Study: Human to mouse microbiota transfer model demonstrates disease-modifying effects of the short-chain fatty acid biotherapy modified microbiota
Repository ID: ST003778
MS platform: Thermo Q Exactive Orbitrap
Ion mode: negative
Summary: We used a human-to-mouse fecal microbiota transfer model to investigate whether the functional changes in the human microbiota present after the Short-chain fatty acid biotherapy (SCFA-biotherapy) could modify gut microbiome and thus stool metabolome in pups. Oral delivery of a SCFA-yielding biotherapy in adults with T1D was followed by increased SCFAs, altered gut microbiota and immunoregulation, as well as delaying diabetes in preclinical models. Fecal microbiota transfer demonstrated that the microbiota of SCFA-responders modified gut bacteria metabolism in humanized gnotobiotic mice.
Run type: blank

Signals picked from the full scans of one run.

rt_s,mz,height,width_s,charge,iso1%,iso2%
1627,180.926,7.4e4,10,-,-,-
1627,142.026,7.0e4,14,-,-,-
1627,172.831,5.7e4,5,-,-,-
1627,192.115,5.6e4,9,-,-,-
1627,329.152,5.4e4,6,-,-,-
1627,158.046,4.9e4,45,-,-,-
1627,169.025,4.4e4,42,-,-,-
1627,261.137,4.2e4,10,-,-,-
1627,110.934,4.0e4,6,-,-,-
1627,168.836,3.9e4,4,-,-,-
1627,294.135,1.4e5,8,-,-,-
1627,127.015,1.3e5,15,-,-,-
1627,94.973,1.2e5,18,-,-,-
1627,139.015,1.2e5,27,-,-,-
1627,197.808,1.0e5,5,-,-,-
1627,118.952,9.7e4,13,-,-,-
1627,134.895,9.5e4,11,-,-,-
1627,116.035,9.4e4,16,-,-,-
1627,195.811,7.4e4,6,-,-,-
1627,127.040,6.9e4,27,-,-,-
1627,119.035,6.8e4,22,-,-,-
1627,154.026,6.5e4,20,-,-,-
1627,88.004,6.2e4,17,-,-,-
1627,109.004,6.0e4,13,-,-,-
1627,90.020,5.8e4,14,-,-,-
1627,112.015,5.6e4,12,-,-,-
1627,167.983,5.5e4,10,-,-,-
1627,112.999,5.4e4,21,-,-,-
1627,156.908,5.0e4,11,-,-,-
1627,118.015,4.4e4,30,-,-,-
1627,131.046,4.1e4,12,-,-,-
1627,182.923,4.0e4,14,-,-,-
1627,242.176,3.4e4,10,-,-,-
1627,92.928,3.2e4,6,-,-,-
1628,129.030,1.6e5,17,-,-,-
1628,143.046,1.5e5,13,-,-,-
1628,209.934,1.4e5,8,-,-,-
1628,102.020,1.4e5,24,-,-,-
1628,255.822,1.1e5,5,-,-,-
1628,257.819,1.1e5,5,-,-,-
1628,119.947,1.0e5,10,-,-,-
1628,117.030,9.0e4,9,-,-,-
1628,124.015,8.9e4,7,-,-,-
1628,287.912,8.5e4,6,-,-,-
1628,233.924,8.3e4,4,-,-,-
1628,100.999,7.9e4,8,-,-,-
1628,161.012,7.7e4,7,-,-,-
1628,129.019,7.7e4,23,-,-,-
1628,140.035,7.1e4,18,-,-,-
1628,157.062,6.8e4,14,-,-,-
1628,342.134,6.7e4,7,-,-,-
1628,154.051,6.5e4,17,-,-,-
1628,85.004,6.5e4,13,-,-,-
1628,204.026,6.2e4,7,-,-,-
1628,87.020,5.6e4,13,-,-,-
1628,271.061,5.5e4,7,-,-,-
1628,295.920,5.4e4,5,-,-,-
1628,188.023,5.2e4,7,-,-,-
1628,145.025,4.9e4,6,-,-,-
1628,158.944,4.3e4,8,-,-,-
1628,176.906,4.2e4,6,-,-,-
1628,136.892,4.2e4,10,-,-,-
1628,172.950,4.2e4,7,-,-,-
1628,162.056,4.1e4,20,-,-,-
1628,140.934,3.8e4,8,-,-,-
1629,412.873,1.6e5,5,-,-,-
1629,115.015,1.5e5,9,-,-,-
1629,117.019,1.4e5,42,-,-,-
1629,150.031,1.4e5,19,-,-,-
1629,89.024,1.3e5,220,-,-,-
1629,151.040,1.3e5,12,-,-,-
1629,120.020,1.2e5,13,-,-,-
1629,237.949,1.2e5,10,-,-,-
1629,168.041,1.1e5,16,-,-,-
1629,153.031,1.0e5,36,-,-,-
1629,277.144,1.0e5,8,-,-,-
1629,182.057,9.8e4,13,-,-,-
1629,215.042,9.6e4,10,-,-,-
1629,165.067,8.9e4,15,-,-,-
1629,316.885,8.9e4,5,-,-,-
1629,130.957,8.9e4,6,-,-,-
1629,156.041,8.2e4,13,-,-,-
1629,108.045,7.6e4,17,-,-,-
1629,391.908,7.5e4,8,-,-,-
1629,180.041,7.5e4,23,-,-,-
1629,130.051,7.2e4,22,-,-,-
1629,297.823,6.4e4,4,-,-,-
1629,112.052,6.4e4,20,-,-,-
1629,338.893,5.9e4,6,-,-,-
1629,115.004,5.9e4,15,-,-,-
1629,246.057,5.8e4,13,-,-,-
1629,153.042,5.7e4,15,-,-,-
1629,100.989,5.2e4,17,-,-,-
1629,88.040,5.2e4,15,-,-,-
1629,136.015,4.9e4,32,-,-,-
1629,177.041,4.7e4,17,-,-,-
1629,172.028,4.5e4,8,-,-,-
1629,113.061,4.5e4,13,-,-,-
1629,150.056,4.3e4,9,-,-,-
1629,131.071,3.4e4,13,-,-,-
1630,140.986,1.4e5,9,-,-,-
1630,155.046,1.3e5,18,-,-,-
1630,124.040,1.3e5,35,-,-,-
1630,209.949,1.3e5,6,-,-,-
1630,93.009,1.3e5,9,-,-,-
1630,125.024,1.1e5,52,-,-,-
1630,135.031,1.1e5,20,-,-,-
1630,414.873,1.1e5,7,-,-,-
1630,113.024,1.1e5,55,-,-,-
1630,127.948,1.1e5,8,-,-,-
1630,122.025,1.0e5,35,-,-,-
1630,164.836,9.9e4,4,-,-,-
1630,377.137,9.4e4,7,-,-,-
1630,94.030,9.0e4,12,-,-,-
1630,185.155,8.9e4,10,-,-,-
1630,129.067,8.4e4,10,-,-,-
1630,133.087,7.5e4,8,-,-,-
1630,106.944,7.3e4,9,-,-,-
1630,169.062,7.3e4,12,-,-,-
1630,118.051,7.3e4,7,-,-,-
1630,234.932,7.2e4,9,-,-,-
1630,310.902,7.1e4,6,-,-,-
1630,194.057,6.8e4,9,-,-,-
1630,111.009,6.7e4,16,-,-,-
1630,147.031,6.6e4,15,-,-,-
1630,164.072,6.6e4,8,-,-,-
1630,249.150,6.5e4,22,-,-,-
1630,171.078,6.3e4,12,-,-,-
1630,162.031,5.6e4,19,-,-,-
1630,152.971,5.4e4,10,-,-,-
1630,139.040,5.3e4,13,-,-,-
1630,211.931,5.0e4,7,-,-,-
1630,132.030,4.9e4,16,-,-,-
1630,132.067,4.8e4,8,-,-,-
1630,234.921,4.4e4,5,-,-,-
1630,244.961,4.3e4,7,-,-,-
1630,188.031,4.2e4,10,-,-,-
1630,176.035,4.2e4,20,-,-,-
1630,114.031,4.0e4,28,-,-,-
1631,127.978,1.6e5,7,-,-,-
1631,214.880,1.6e5,4,-,-,-
1631,101.036,1.5e5,12,-,-,-
1631,154.062,1.5e5,12,-,-,-
1631,174.954,1.5e5,10,-,-,-
1631,112.040,1.5e5,23,-,-,-
1631,292.892,1.4e5,7,-,-,-
1631,100.040,1.4e5,12,-,-,-
1631,199.047,1.4e5,7,-,-,-
1631,170.997,1.4e5,11,-,-,-
1631,141.067,1.3e5,11,-,-,-
1631,98.036,1.2e5,13,-,-,-
1631,87.009,1.1e5,47,-,-,-
1631,160.040,1.1e5,26,-,-,-
1631,164.900,1.1e5,7,-,-,-
1631,406.902,9.8e4,11,-,-,-
1631,358.880,9.7e4,7,-,-,-
1631,170.057,9.1e4,8,-,-,-
1631,135.020,8.5e4,18,-,-,-
1631,178.963,8.3e4,10,-,-,-
1631,94.005,8.3e4,14,-,-,-
1631,155.947,7.5e4,7,-,-,-
1631,167.046,7.3e4,14,-,-,-
1631,151.062,6.9e4,12,-,-,-
1631,205.073,6.9e4,11,-,-,-
1631,188.966,6.7e4,8,-,-,-
1631,159.031,6.4e4,19,-,-,-
1631,165.031,5.5e4,8,-,-,-
1631,232.936,5.4e4,8,-,-,-
1631,104.035,5.1e4,5,-,-,-
1631,214.926,5.0e4,6,-,-,-
1631,192.078,4.5e4,15,-,-,-
1631,123.039,4.2e4,14,-,-,-
1631,108.057,4.2e4,7,-,-,-
1631,170.046,4.2e4,9,-,-,-
1631,159.041,4.2e4,16,-,-,-
1631,154.015,3.5e4,9,-,-,-
1632,328.925,1.4e5,12,-,-,-
1632,142.051,1.4e5,17,-,-,-
1632,155.997,1.3e5,11,-,-,-
1632,179.057,1.3e5,15,-,-,-
1632,275.935,1.2e5,8,-,-,-
1632,137.072,1.1e5,11,-,-,-
1632,138.988,1.1e5,15,-,-,-
1632,123.989,1.0e5,10,-,-,-
1632,176.929,9.6e4,8,-,-,-
1632,272.883,9.5e4,6,-,-,-
1632,155.083,9.4e4,12,-,-,-
1632,255.882,8.5e4,5,-,-,-
1632,140.072,8.3e4,32,-,-,-
1632,133.041,7.7e4,15,-,-,-
1632,277.931,7.4e4,9,-,-,-
1632,197.958,7.2e4,15,-,-,-
1632,144.045,6.9e4,11,-,-,-
1632,101.981,6.0e4,16,-,-,-
1632,182.093,4.5e4,6,-,-,-
1632,207.089,4.2e4,10,-,-,-
1632,207.052,3.5e4,11,-,-,-
1633,119.025,1.6e5,16,-,-,-
1633,180.078,1.1e5,12,-,-,-
1633,98.061,1.0e5,13,-,-,-
